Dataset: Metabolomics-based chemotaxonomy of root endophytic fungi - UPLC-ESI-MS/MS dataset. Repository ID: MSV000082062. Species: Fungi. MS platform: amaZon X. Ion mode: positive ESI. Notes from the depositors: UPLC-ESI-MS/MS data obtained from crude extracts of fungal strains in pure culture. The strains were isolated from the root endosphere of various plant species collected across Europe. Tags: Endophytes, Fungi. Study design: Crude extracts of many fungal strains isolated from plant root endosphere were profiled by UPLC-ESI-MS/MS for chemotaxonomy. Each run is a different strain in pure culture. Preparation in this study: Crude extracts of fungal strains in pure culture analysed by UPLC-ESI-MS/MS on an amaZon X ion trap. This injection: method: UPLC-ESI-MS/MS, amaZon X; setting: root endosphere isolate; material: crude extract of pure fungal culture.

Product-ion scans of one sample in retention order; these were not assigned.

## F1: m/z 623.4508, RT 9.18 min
**>50%** 423.0169	477.0928	551.1146	569.1666	604.3019
**15-50%** 368.9641	441.0602	495.1681	561.1494	575.2639	593.1686	603.3247	605.2048	606.2700

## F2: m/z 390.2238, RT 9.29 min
**>50%** 203.0945
**15-50%** 159.9920	231.0556
**4-15%** 133.0750	142.0302	147.0578	161.0623	175.0567	204.0786	372.0288
**<4%** 213.0441	370.0999

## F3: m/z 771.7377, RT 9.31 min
**>50%** 741.3766	742.3705
**15-50%** 396.0517	711.3668
**4-15%** 397.0685	411.9916	567.1753	597.2214	712.3228	723.3295	739.5085	751.5519	752.3494	753.3855

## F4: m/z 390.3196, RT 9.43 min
**>50%** 203.0762
**15-50%** 160.0055	231.0796
**4-15%** 147.0313	161.0810	204.0963	372.0747
**<4%** 175.1045	213.0451	232.0663	347.9922

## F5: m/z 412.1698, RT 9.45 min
**>50%** 270.9895	382.0229	392.0732	393.1154
**15-50%** 134.0370	313.1653	352.0787	375.1077	382.9658	394.0544	395.1573
**4-15%** 181.8622	189.9930	379.2092

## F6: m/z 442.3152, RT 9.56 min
**>50%** 295.0051
**15-50%** 210.9356	211.9526	271.0809	284.0079	425.1630
**4-15%** 180.9403	266.9198	267.9117	296.0158	302.9688	384.9669	407.0912	422.1823

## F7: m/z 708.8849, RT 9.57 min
**>50%** 691.3815
**15-50%** 277.0892	692.3427
**4-15%** 308.9854	321.0615	409.0400	412.0630	579.1829	580.1774	603.3518
**<4%** 265.0026	560.3005	688.3335	690.3214

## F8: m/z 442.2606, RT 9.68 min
**>50%** 324.2312
**15-50%** 325.2501	423.1322	424.1530	425.1491
**4-15%** 295.0534	381.1373	393.1148	395.1934	399.0996	405.1424	406.1041	407.1110	422.1454

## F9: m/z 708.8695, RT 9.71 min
**>50%** 691.3667
**15-50%** 677.2690	678.3448	690.3694	692.3720
**4-15%** 277.0904	320.9606	412.1245	579.2065	676.2173	679.2775	688.3336	689.3181	706.3866

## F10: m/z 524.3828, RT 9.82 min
**>50%** 410.0483	411.9954
**15-50%** 184.0163	413.0338
**4-15%** 382.0234	411.0156	504.2080	505.1210	506.1479
**<4%** 303.9996	310.9936	507.1221

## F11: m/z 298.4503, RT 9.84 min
**>50%** 251.2091	278.1957	279.9939	280.9593
**15-50%** 111.1143	150.9612	169.0520	189.9579	256.0840	256.2766	270.9607	279.0851
**4-15%** 282.1454	296.8640

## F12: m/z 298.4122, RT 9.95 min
**>50%** 277.9905	280.9786
**15-50%** 124.9592	161.0214	179.9280	198.0528	227.2036	233.2092	252.8965	267.9282	279.0836
**4-15%** 254.9906	277.1765	296.1780

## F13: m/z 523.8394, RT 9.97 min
**>50%** 410.0001	411.9837
**15-50%** 413.0372	504.2121
**4-15%** 184.0215	243.0255	311.0737	339.2193	382.0007	410.9364	505.1871	506.1628
**<4%** 398.8388	507.1506

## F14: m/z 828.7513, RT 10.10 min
**>50%** 692.2272	826.3891
**15-50%** 465.1397	626.2482	693.1781	694.1994	796.3021	798.3405	808.4820	809.1536	809.5095	810.4858
**4-15%** 781.2684	797.1165

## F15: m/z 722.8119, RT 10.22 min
**>50%** 705.3632
**15-50%** 291.1281	706.3671
**4-15%** 247.0499	278.9892	299.0316	335.0364	397.0053	579.2249	661.3181
**<4%** 255.0434	529.2773

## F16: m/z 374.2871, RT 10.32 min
**>50%** 356.0469
**15-50%** 175.1036	346.0800	357.0397
**4-15%** 170.0601	177.1299	199.9835	347.0167
**<4%** 144.0025	184.0576	205.0924

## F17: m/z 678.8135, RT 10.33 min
**>50%** 661.3492
**15-50%** 662.3427
**4-15%** 291.0939	291.9868	469.1227	535.1049	573.1901	617.4131
**<4%** 255.0031	658.3755	660.3893	660.5739

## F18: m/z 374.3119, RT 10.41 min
**>50%** 356.0493
**15-50%** 346.0875	357.0385
**4-15%** 143.9857	170.0696	175.0884	177.0991	184.0782	199.9665	205.1673	347.0837
**<4%** 189.0670

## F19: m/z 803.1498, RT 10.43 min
**>50%** 770.3506	771.3203
**15-50%** 427.9861	429.9658	637.1736	741.3536	742.3413	772.3318	773.3425
**4-15%** 399.9927	638.1760	715.2668	743.3107	774.3482

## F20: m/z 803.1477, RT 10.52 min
**>50%** 770.3793	771.3279
**15-50%** 429.9659	637.1698	638.1573	741.3102	772.3397	773.3180
**4-15%** 399.9719	427.0042	427.9853	715.3008	742.3352	743.3046

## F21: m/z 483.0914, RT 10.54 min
**>50%** 396.0360	421.1518	437.0999	439.1425	463.1789	465.1490
**15-50%** 325.0341	355.0559	397.0303	438.0923	440.0829	451.1727	464.1621	466.1726

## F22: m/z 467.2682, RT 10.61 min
**>50%** 449.1101
**15-50%** 283.0852	447.1627	450.1231
**4-15%** 264.9905	322.8345	340.9661	341.9106	344.0845	407.1843	418.9593	426.0894	437.9508	445.1147

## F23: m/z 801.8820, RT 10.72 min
**>50%** 770.3610	771.3009
**15-50%** 637.1696	638.1982	741.3723	772.2967
**4-15%** 426.9623	624.2213	626.1882	639.1934	742.3371	752.3458	769.4548	783.3823

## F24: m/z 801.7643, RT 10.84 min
**>50%** 637.1861	638.1746	770.3260	771.3287
**15-50%** 426.9964	478.2612	624.1779	639.1832	741.3025	769.3922	772.3389	785.3232
**4-15%** 752.3287	768.3674

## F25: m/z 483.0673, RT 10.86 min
**>50%** 423.0314	465.1626
**15-50%** 163.0303	283.0289	395.0797	424.0673	437.0959	451.0701	463.0988
**4-15%** 325.0557	396.1190	438.0971	452.0403	466.2018

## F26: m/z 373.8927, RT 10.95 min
**>50%** 356.0533
**15-50%** 175.0674	346.0644
**4-15%** 169.9855	177.1060	183.9973	199.9830	344.0819	354.0766
**<4%** 205.1235	357.0614

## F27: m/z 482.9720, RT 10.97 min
**>50%** 465.1356
**15-50%** 282.9931	423.0548	463.1531	464.2171	466.1778
**4-15%** 283.9302	313.1129	325.0690	354.0667	381.1124	437.1375	442.0145	459.9720

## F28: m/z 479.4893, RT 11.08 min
**>50%** 460.1503
**15-50%** 203.9335	353.0290	371.0627	459.1207	461.1984
**4-15%** 158.0531	221.9803	325.1360	354.0257	372.0430	442.1085	447.0084	462.1469

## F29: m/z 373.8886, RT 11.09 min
**>50%** 344.0579	356.0589
**15-50%** 175.1128	345.0531	346.0790	354.0400
**4-15%** 166.0626	170.0365	177.1419	183.9923	200.0012	326.0919	328.1003	336.0810

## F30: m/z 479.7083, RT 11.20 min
**>50%** 460.1641
**15-50%** 203.9843	461.1689	463.1190
**4-15%** 185.9609	221.9585	355.0769	442.1227	443.1601	447.0745	451.1068	459.2808	462.1237
**<4%** 383.1875

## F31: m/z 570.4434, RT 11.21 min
**>50%** 324.0095
**15-50%** 324.9832	339.0081
**4-15%** 282.9761	339.9888	371.0352	452.0542	553.2550
**<4%** 437.9972

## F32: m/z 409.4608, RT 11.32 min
**>50%** 267.0396	391.1253
**15-50%** 283.0027	285.0229	381.1316	389.1284	392.1374
**4-15%** 199.0470	211.0437	268.0012	321.0718	339.1137	363.0787	373.1363

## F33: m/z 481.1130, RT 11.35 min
**>50%** 461.1339	463.1577	465.2058
**15-50%** 283.0161	355.0438	447.0957	462.1729
**4-15%** 356.1185	397.0956	398.1461	411.0103	449.1328	451.2636	464.2016

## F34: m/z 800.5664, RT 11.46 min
**>50%** 637.1611	638.1570	770.3459
**15-50%** 427.0147	624.1758	752.3430	771.3184	782.3709	785.3752
**4-15%** 608.1777	626.1336	753.3721	768.3281	783.3583

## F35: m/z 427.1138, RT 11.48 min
**>50%** 409.1357
**15-50%** 285.0508	381.1646	391.1347	410.1403
**4-15%** 239.0842	257.0967	267.0526	283.0538	301.0454	311.0882	339.0845	363.1746	407.1180

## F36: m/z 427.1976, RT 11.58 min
**>50%** 409.1347
**15-50%** 285.0643	391.0763	407.1426	410.1390
**4-15%** 257.0215	267.0670	283.0363	300.9966	311.0723	339.0661	349.1670	381.1106	408.1100

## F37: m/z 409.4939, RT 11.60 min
**>50%** 391.1171
**15-50%** 285.0533	392.0599
**4-15%** 191.1060	225.0671	231.0912	265.0651	267.0275	299.0341	339.0706	363.1799	381.1914	389.1766	390.1231

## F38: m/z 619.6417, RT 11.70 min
**>50%** 601.2299
**15-50%** 602.1991
**4-15%** 603.2162

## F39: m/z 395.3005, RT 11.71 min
**>50%** 311.0719	377.1342
**15-50%** 251.0565	269.0651	293.0803	307.0841	325.1477	378.0878
**4-15%** 211.0287	241.0833	271.0269	283.0912	297.0748	375.1358

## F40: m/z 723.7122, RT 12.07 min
**>50%** 313.1414
**4-15%** 306.1276	393.0801	599.3553	629.3243	647.3416	703.4586	704.4598	705.5229
**<4%** 555.7678	600.4712

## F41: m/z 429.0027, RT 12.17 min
**>50%** 287.0416	411.1251
**15-50%** 241.0590	285.0942	383.1520	393.1237	412.1029
**4-15%** 269.0535	302.9885	305.0222	327.0580	341.0781	365.1826	375.1252

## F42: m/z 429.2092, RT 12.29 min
**>50%** 409.1358	411.1247
**15-50%** 285.0496	287.0665	383.1674	410.1292
**4-15%** 241.0782	269.0864	303.0893	341.0775	365.1835	391.0890	393.1150	412.0620

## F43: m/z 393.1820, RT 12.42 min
**>50%** 375.1368
**15-50%** 249.0702	267.0488
**4-15%** 194.9822	239.0745	247.0471	251.0245	265.0305	269.0225	291.0612	305.0013	309.1453	323.0840	373.1171

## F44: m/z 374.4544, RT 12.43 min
**>50%** 356.0556
**15-50%** 175.0591	346.0735	357.0186
**4-15%** 143.9682	170.0208	177.0744	184.0205	200.0091	205.1828	347.0319
**<4%** 223.0584	231.0712

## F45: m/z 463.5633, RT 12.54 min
**>50%** 355.0597
**15-50%** 445.1288
**4-15%** 356.0539	399.1068	429.0998	431.0815	446.1608
**<4%** 442.9997

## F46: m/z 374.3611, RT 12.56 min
**>50%** 356.0413
**15-50%** 175.0741	346.0438
**4-15%** 143.9936	170.0452	177.1188	199.9900	249.0330	347.0682	357.0495
**<4%** 251.0382

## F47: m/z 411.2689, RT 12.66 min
**>50%** 393.1399
**15-50%** 191.0159	394.1523
**4-15%** 173.0064	175.0565	213.0276	215.0193	227.0381	267.0428	269.0580	287.0194	309.0599	323.0883	327.0479

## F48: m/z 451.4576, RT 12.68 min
**>50%** 433.0606
**15-50%** 239.0098	393.0515	434.1583	435.0150
**4-15%** 167.0219	171.1734	172.9277	195.0183	199.1156	223.0133	264.9620	409.8317	415.0819

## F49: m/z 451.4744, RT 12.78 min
**>50%** 433.1447	434.1504
**15-50%** 239.1231	312.2454	409.9300	435.2004
**4-15%** 269.1260	311.0687	391.0214	393.1143	405.1115	410.1826	431.1043	431.9986

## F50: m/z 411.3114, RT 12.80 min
**>50%** 393.1292
**15-50%** 191.0348	267.0579	391.1458	392.1714
**4-15%** 213.0137	215.1142	265.0207	269.0370	283.0712	285.0142	321.0883	356.0348	394.1340

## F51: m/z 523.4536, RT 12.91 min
**>50%** 463.1698
**15-50%** 365.1075	464.0940
**4-15%** 366.0858	381.0912	396.0245	403.1369	404.1210

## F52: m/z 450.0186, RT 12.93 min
**>50%** 408.1180	431.2201
**15-50%** 149.0531	232.9281	239.0844	326.1011	372.0220	391.0564	394.1157	406.2252	430.0368	432.1343	433.0951	439.1474

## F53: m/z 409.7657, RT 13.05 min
**>50%** 325.0695
**15-50%** 240.9693	391.1090
**4-15%** 269.1307	285.0269	326.0678	339.0703	353.1363	363.1921	373.0440	392.1721	393.1722
**<4%** 287.0748	309.0317

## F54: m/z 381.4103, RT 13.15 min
**>50%** 177.1137	271.1155	284.1158	295.1455	300.3035	304.9597	317.0224
**15-50%** 145.0213	180.9585	240.8336	247.9592	255.0394	279.1468	363.0846

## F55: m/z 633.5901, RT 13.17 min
**>50%** 601.2209
**15-50%** 602.2156
**4-15%** 319.1261	396.0489	397.0436	499.0925	603.2363	613.3113	614.2291	614.4405	615.0599	615.3365	616.3800	631.3213

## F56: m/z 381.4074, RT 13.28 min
**>50%** 133.0670	160.0906	253.2718	294.0977	295.2609	310.2719	362.9434
**15-50%** 201.0057	240.0998	267.1060	281.1139	323.3030	325.9281	360.9541

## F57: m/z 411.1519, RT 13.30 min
**>50%** 325.0507	391.0913	393.1353
**15-50%** 241.0420	267.0342	269.0532	285.0072	351.2036	375.1813	392.1588
**4-15%** 173.0533	287.0730	326.0330	365.1505

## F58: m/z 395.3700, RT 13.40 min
**>50%** 311.0555	377.1568
**15-50%** 251.0527	269.0520	293.0915	307.1118	325.0920	378.1420
**4-15%** 253.0947	271.0728	294.0827	312.0699	335.1157	375.1556

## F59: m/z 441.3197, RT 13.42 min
**>50%** 423.1812
**15-50%** 405.1757	424.1569
**4-15%** 173.0111	215.0583	219.0285	229.0831	231.0600	315.0976	317.0679	381.2036	407.1770	421.1045	422.1154

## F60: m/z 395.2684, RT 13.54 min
**>50%** 311.0464	377.1701
**15-50%** 251.0607	267.0421	269.0474	293.0997	307.0846	375.1206	376.1548
**4-15%** 241.0601	253.0493	271.1036	283.1673	325.1152

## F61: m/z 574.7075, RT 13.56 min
**>50%** 538.4252	556.4426
**15-50%** 276.1782	280.1559	539.4600	557.4052
**4-15%** 259.1658	277.1893	281.1999	376.2417	394.1904	510.4848	526.4451
**<4%** 544.3725

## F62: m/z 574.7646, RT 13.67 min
**>50%** 538.4523	556.4278
**15-50%** 280.1711	539.4287	557.3995
**4-15%** 259.1924	276.1724	277.1570	281.1844	376.2038	394.1873	510.4444	526.5102
**<4%** 377.2162

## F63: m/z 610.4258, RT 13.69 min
**>50%** 464.0934	552.1721
**15-50%** 396.0443	465.1061	522.1599	553.1133	590.4276	591.3703	593.4008
**4-15%** 311.2085	436.1001	497.1557	523.1734	592.5049

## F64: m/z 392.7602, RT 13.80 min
**>50%** 375.1443
**15-50%** 148.9414	267.0029	268.0633	278.9638
**4-15%** 166.9424	213.0377	227.0874	251.0555	269.0254	281.0568	309.1200	323.1021	373.1636

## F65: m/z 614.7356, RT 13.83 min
**>50%** 396.0499
**15-50%** 397.0740	415.0297	569.2915	595.3781	596.3960	597.3605
**4-15%** 355.8771	356.8345	489.1544	554.2688	581.3552	583.3799	594.3911

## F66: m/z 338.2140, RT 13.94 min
**>50%** 205.9546	303.1907	321.2023
**15-50%** 149.0637
**4-15%** 114.0193	121.0546	138.9312	153.1683	163.0567	198.1629	240.2002	264.2061	268.2594	282.0688

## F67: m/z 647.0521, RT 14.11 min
**>50%** 625.3437	626.2792
**15-50%** 419.0428	463.2012	513.2396	627.2800
**4-15%** 263.0097	420.0939	514.2385	519.1953	559.2192	624.5824	641.4732	642.3967

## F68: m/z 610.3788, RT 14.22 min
**>50%** 354.8685
**15-50%** 268.8519	355.8687
**4-15%** 269.8553	284.8624	591.4496
**<4%** 590.3839

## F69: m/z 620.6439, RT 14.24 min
**>50%** 396.0377	555.3742
**15-50%** 397.0614	449.1552	508.1718	556.4139
**4-15%** 243.0592	261.0255	447.1164	506.2104	509.1805	537.3005	557.2716	603.3620

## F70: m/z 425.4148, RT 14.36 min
**>50%** 405.1992	407.0880
**15-50%** 242.0218	298.9545	324.9774	341.1372	365.2010	378.7411	379.0299	391.0447	405.9496	406.8182	408.1247	409.1214

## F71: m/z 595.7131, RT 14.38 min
**>50%** 325.0119
**15-50%** 579.2947
**4-15%** 299.0456	326.0425	326.9906	341.2561	561.0895	574.4352	575.3398
**<4%** 510.3629	523.3113	533.3003

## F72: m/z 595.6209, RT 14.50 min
**>50%** 325.0116	575.4299
**15-50%** 576.3643
**4-15%** 299.0214	309.1415	326.0200	326.9952	475.1555	509.0876	523.3053	524.3184	557.5997	577.4233	579.4122

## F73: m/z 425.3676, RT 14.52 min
**>50%** 407.1171
**15-50%** 226.9958	239.0240	283.0415	379.1213	391.1113	405.1076	406.1279	408.1479
**4-15%** 214.9914	326.0363	389.0762	393.2189	407.8288

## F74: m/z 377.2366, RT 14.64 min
**>50%** 157.0479	159.0525	171.0362	249.0482	251.0444	293.0646
**15-50%** 185.0564	197.0155	209.0041	223.0291	250.0174	253.0540	297.0656	307.1098

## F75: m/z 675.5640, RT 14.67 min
**>50%** 541.2692	653.4061	654.3243
**15-50%** 389.0396	418.9999	501.2727	519.2604	520.2593	655.2933	657.3939
**4-15%** 502.2781	542.2811	645.4691	658.3387

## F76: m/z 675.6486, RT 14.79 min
**>50%** 336.0155	388.9860	418.9861	541.2922	657.4409
**15-50%** 335.0323	350.0869	436.8717	459.1227	542.3243	563.2277	656.3423	658.4092	673.4484

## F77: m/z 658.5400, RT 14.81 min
**>50%** 396.0323	459.0797	640.3021
**15-50%** 309.1785	383.0092	396.9814	453.1397	621.3414	638.3723	639.3508	641.2040	641.4066
**4-15%** 393.0928	415.0653

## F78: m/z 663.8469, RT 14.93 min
**>50%** 551.2523	607.3248
**15-50%** 495.1619	496.1601	552.2321	608.2826

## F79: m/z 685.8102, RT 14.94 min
**>50%** 315.0845	385.9910	440.8660
**15-50%** 269.1466	449.1791	535.2103	552.1783	568.3652	599.3010	630.4271	637.8548	666.3639	668.5283	681.3651

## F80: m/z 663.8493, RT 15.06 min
**>50%** 551.2174	607.3347
**15-50%** 495.2139	496.1602	552.2147	608.2520

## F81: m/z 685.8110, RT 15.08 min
**>50%** 315.0529	455.2141	603.4279	639.4906	668.2470	670.8442
**15-50%** 300.9915	391.2089	418.8962	428.8586	665.3983	668.3950
**4-15%** 392.1036

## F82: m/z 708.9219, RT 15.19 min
**>50%** 663.4163
**15-50%** 607.3730	608.3401	664.3346
**4-15%** 552.2942
**<4%** 551.2447

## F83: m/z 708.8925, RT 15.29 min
**>50%** 663.4166
**15-50%** 607.3513	608.3072	664.3603
**4-15%** 551.2875
**<4%** 552.2481

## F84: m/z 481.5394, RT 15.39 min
**>50%** 355.0458
**15-50%** 325.0814	356.0328
**4-15%** 453.0600
**<4%** 283.0276	326.0706

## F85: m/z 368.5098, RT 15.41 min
**>50%** 129.9863	312.1979
**15-50%** 201.0530	256.1691	263.0219
**4-15%** 109.1469	146.0844	203.0144	227.0842	280.9561	281.1166	284.9593	312.9594	313.2141

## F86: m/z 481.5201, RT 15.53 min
**>50%** 355.0534
**15-50%** 325.0582	356.0268
**4-15%** 283.0608	453.1032
**<4%** 465.0701

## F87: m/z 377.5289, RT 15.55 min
**>50%** 157.0287	159.0553	171.0521	249.0573	251.0397	253.0755	293.1021
**15-50%** 194.9639	197.0274	199.0796	209.0827	221.0161	250.0574	305.1256

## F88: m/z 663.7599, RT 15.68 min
**>50%** 551.2431	607.3402
**15-50%** 495.1573	496.1616	552.2560	608.3353
**4-15%** 336.0518	431.0918	549.2414
**<4%** 271.1009

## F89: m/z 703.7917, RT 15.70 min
**>50%** 388.9692	419.0335	569.3284
**15-50%** 285.0170	389.9129	549.2781	570.2858	673.3274	683.4198	684.2626	685.4211	686.4197	701.4682
**4-15%** 503.1287

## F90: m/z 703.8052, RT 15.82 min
**>50%** 375.0977	503.0920	569.3284	685.4758	701.4023
**15-50%** 393.1154	411.0619	419.0498	449.0256	570.3134	683.3900	684.2954	685.0773	686.3771

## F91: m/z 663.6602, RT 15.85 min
**>50%** 551.2404	607.3480
**15-50%** 495.1384	552.2339	608.3202
**4-15%** 271.0716	336.0409	449.0718	496.1512	549.2139
